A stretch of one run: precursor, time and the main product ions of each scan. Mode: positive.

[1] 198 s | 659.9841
248.9793 = 4
324.1947 = 3
356.8647 = 2
366.0877 = 4
377.0827 = 3
455.9882 = 2
488.8210 = 3
517.9401 = 2
518.0054 = 3
541.9910 = 3
558.3085 = 3
562.0081 = 3
602.0192 = 10
657.2721 = 3
657.3669 = 100
658.3693 = 36

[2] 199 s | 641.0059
133.0887 = 14
147.0258 = 10
231.0953 = 10
308.9881 = 17
309.9926 = 26
312.1702 = 13
326.0574 = 15
343.2081 = 11
368.0091 = 10
410.0340 = 10
411.0149 = 10
413.2683 = 7
436.7365 = 16
458.2727 = 11
472.9289 = 10
482.7206 = 11
490.0554 = 12
490.2869 = 10
517.6968 = 6
542.0219 = 10
545.0831 = 9
545.1716 = 5
557.2289 = 18
558.9771 = 9
561.9976 = 11
580.3271 = 19
599.9655 = 16
602.0172 = 100
602.4496 = 11
603.0643 = 15
604.2951 = 9
618.9761 = 9
622.0300 = 12
630.9882 = 20
637.1646 = 6
640.9999 = 39

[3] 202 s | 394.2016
107.0497 = 6
118.0625 = 5
119.0512 = 12
127.0017 = 6
141.0738 = 4
149.0228 = 4
155.0900 = 5
163.0261 = 4
179.0824 = 7
181.0995 = 9
182.0732 = 7
195.0752 = 6
197.0984 = 38
198.1007 = 5
207.0783 = 13
209.0960 = 19
210.0645 = 9
210.0996 = 6
211.0763 = 6
218.1555 = 18
218.1872 = 5
225.0913 = 100
226.0911 = 19
236.0960 = 7
237.0919 = 65
238.0968 = 9
239.1091 = 4
262.9542 = 5
280.9776 = 6
303.1020 = 5
313.1221 = 6
321.1210 = 7
331.1303 = 27
349.1423 = 6
360.1833 = 5
385.1491 = 4

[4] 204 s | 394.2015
95.0460 = 5
107.0505 = 21
133.0701 = 7
137.0633 = 5
149.0252 = 9
152.0180 = 17
169.0627 = 6
170.9909 = 11
173.0218 = 6
179.9977 = 9
196.0839 = 5
197.0964 = 18
198.0991 = 7
207.0822 = 7
207.9832 = 6
209.0956 = 16
211.0783 = 5
212.0863 = 10
213.9220 = 5
218.1583 = 6
225.0936 = 8
226.0954 = 5
232.1008 = 5
237.0909 = 44
241.0852 = 9
241.9830 = 5
260.9114 = 6
277.1231 = 8
279.9812 = 5
297.1503 = 5
300.0005 = 6
303.0950 = 7
313.1237 = 61
314.1288 = 15
331.1328 = 100
332.1349 = 19

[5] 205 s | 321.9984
101.0590 = 14
105.0718 = 24
132.1036 = 12
152.0174 = 95
153.0215 = 13
154.0135 = 13
170.9910 = 82
171.9849 = 13
173.9983 = 24
179.9968 = 72
180.9947 = 15
185.1316 = 10
189.0005 = 100
189.9366 = 10
189.9637 = 31
195.0039 = 18
197.0942 = 13
197.9745 = 15
198.0030 = 52
199.0068 = 13
205.0494 = 16
207.9741 = 46
222.1478 = 9
223.0502 = 11
225.9891 = 27
233.1481 = 11
239.1089 = 14
243.9962 = 22
245.9876 = 16
249.0088 = 9
253.9798 = 13
256.0021 = 17
259.9258 = 11
279.1690 = 12
284.0745 = 11
305.1557 = 10

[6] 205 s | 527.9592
189.9661 = 75
207.9731 = 51
209.9633 = 8
215.0674 = 7
218.1667 = 9
225.9371 = 16
225.9879 = 100
226.0980 = 10
226.9821 = 8
227.9866 = 7
228.0641 = 8
235.0454 = 7
243.9524 = 27
243.9940 = 52
244.9545 = 13
245.9414 = 10
245.9762 = 10
253.0969 = 7
261.9606 = 33
262.0100 = 8
279.9802 = 11
281.9644 = 8
307.0746 = 8
331.2053 = 7
340.1663 = 7
340.9765 = 27
341.9754 = 13
358.9876 = 28
359.1429 = 6
376.9534 = 7
376.9920 = 13
377.9931 = 12
389.7041 = 8
399.1825 = 7
434.1074 = 8
483.2292 = 8

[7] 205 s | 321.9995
105.0582 = 16
107.0545 = 20
112.1077 = 12
152.0172 = 24
153.0269 = 18
155.1146 = 14
170.9886 = 29
179.9897 = 18
187.1128 = 20
189.0015 = 100
189.9626 = 10
190.9942 = 17
197.1004 = 21
198.0116 = 26
200.0047 = 22
200.9409 = 10
201.1649 = 9
203.1913 = 8
207.9446 = 9
207.9700 = 11
215.0900 = 16
219.1575 = 10
225.0729 = 9
225.9828 = 12
229.1240 = 21
233.0724 = 8
239.9581 = 20
241.9144 = 9
244.0002 = 20
252.0910 = 14
257.1912 = 13
259.9155 = 14
261.9709 = 17
263.0858 = 18
305.1891 = 16

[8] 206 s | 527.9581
112.9876 = 9
172.9565 = 9
189.0441 = 13
189.9634 = 100
203.1189 = 11
207.9731 = 58
218.1552 = 15
223.0731 = 15
225.0891 = 11
225.9380 = 25
225.9847 = 37
226.9787 = 13
240.1688 = 11
243.1362 = 10
243.9435 = 14
243.9623 = 27
243.9948 = 75
245.0717 = 13
249.1451 = 13
253.0871 = 12
261.9628 = 36
263.9609 = 10
270.1467 = 10
279.9694 = 22
300.9691 = 11
310.1148 = 11
315.0833 = 10
340.9707 = 30
358.9876 = 10
359.9838 = 11
376.9975 = 34
383.2114 = 10
395.9636 = 10
437.1838 = 19
464.2158 = 11
483.2392 = 10

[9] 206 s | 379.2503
110.0721 = 33
115.0394 = 49
121.0758 = 34
124.0889 = 46
133.0876 = 71
133.1006 = 51
151.1059 = 40
159.0904 = 33
164.1056 = 29
177.1144 = 49
189.9619 = 52
196.0858 = 32
197.0959 = 23
207.9789 = 32
217.1054 = 29
218.0962 = 40
225.0979 = 30
226.9713 = 25
227.1049 = 41
230.9637 = 33
237.0909 = 37
239.1500 = 28
248.9788 = 27
262.1232 = 39
266.1306 = 25
280.9731 = 29
282.1380 = 30
315.1577 = 35
337.1671 = 45
347.1413 = 28
359.1883 = 100
359.6904 = 35
360.2001 = 27
361.2911 = 40
371.9731 = 26
377.2338 = 24

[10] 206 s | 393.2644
107.0466 = 25
120.9741 = 22
121.0682 = 33
133.0905 = 36
152.0130 = 30
177.1050 = 24
207.9605 = 20
208.9217 = 27
209.0390 = 35
209.0942 = 16
210.9559 = 26
214.1479 = 20
221.1396 = 41
224.1591 = 24
237.0900 = 37
239.9174 = 20
241.0830 = 19
244.1390 = 25
256.9096 = 22
260.0148 = 24
293.2003 = 18
299.1295 = 16
313.1256 = 23
314.0823 = 18
317.0510 = 30
326.1169 = 19
329.1831 = 44
331.1343 = 100
332.1362 = 53
335.1468 = 17
369.1546 = 23
372.0197 = 16
375.1640 = 19

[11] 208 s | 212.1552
98.0962 = 28
100.1146 = 25
107.0384 = 16
110.0621 = 19
120.0456 = 22
120.0836 = 16
128.0730 = 21
130.1221 = 12
131.0518 = 26
131.9952 = 18
133.0611 = 15
141.0457 = 37
153.0683 = 18
161.9989 = 17
165.0331 = 15
169.0952 = 17
170.1042 = 14
176.0562 = 25
178.0757 = 13
179.0893 = 37
180.1072 = 7
182.0707 = 18
182.0912 = 13
183.1461 = 18
184.0784 = 11
189.9612 = 13
193.1285 = 7
197.0951 = 100
198.0986 = 11
204.9559 = 20
207.0788 = 21
207.9804 = 13
210.1537 = 12

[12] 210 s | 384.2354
102.0567 = 14
103.0533 = 16
107.0499 = 14
133.0728 = 14
133.0856 = 14
136.9431 = 18
156.1381 = 85
159.1052 = 16
162.0946 = 12
166.0855 = 11
167.0833 = 12
177.1077 = 19
178.1273 = 28
183.1499 = 100
194.1267 = 10
205.1322 = 81
209.0983 = 25
209.1355 = 13
211.1130 = 19
219.0865 = 19
220.0766 = 12
237.0902 = 48
239.0848 = 12
239.1084 = 11
269.1241 = 53
270.1253 = 17
272.8999 = 13
286.0428 = 11
287.0486 = 11
310.0341 = 15
314.9920 = 16
315.0428 = 14
323.1363 = 14
323.2389 = 20
324.1987 = 12
382.0898 = 13

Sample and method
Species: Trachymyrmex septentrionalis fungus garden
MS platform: maXis
Sample: method: reverse phase C18, ESI positive, maXis Q-TOF; latitude and longitude as deposited: 35.88 N, 78.76 W; material: fungus garden; extract: dichloromethane-methanol 2:1
Dataset: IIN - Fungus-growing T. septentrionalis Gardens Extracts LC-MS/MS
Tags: Trachymyrmex septentrionalis, Fungus-growing ants
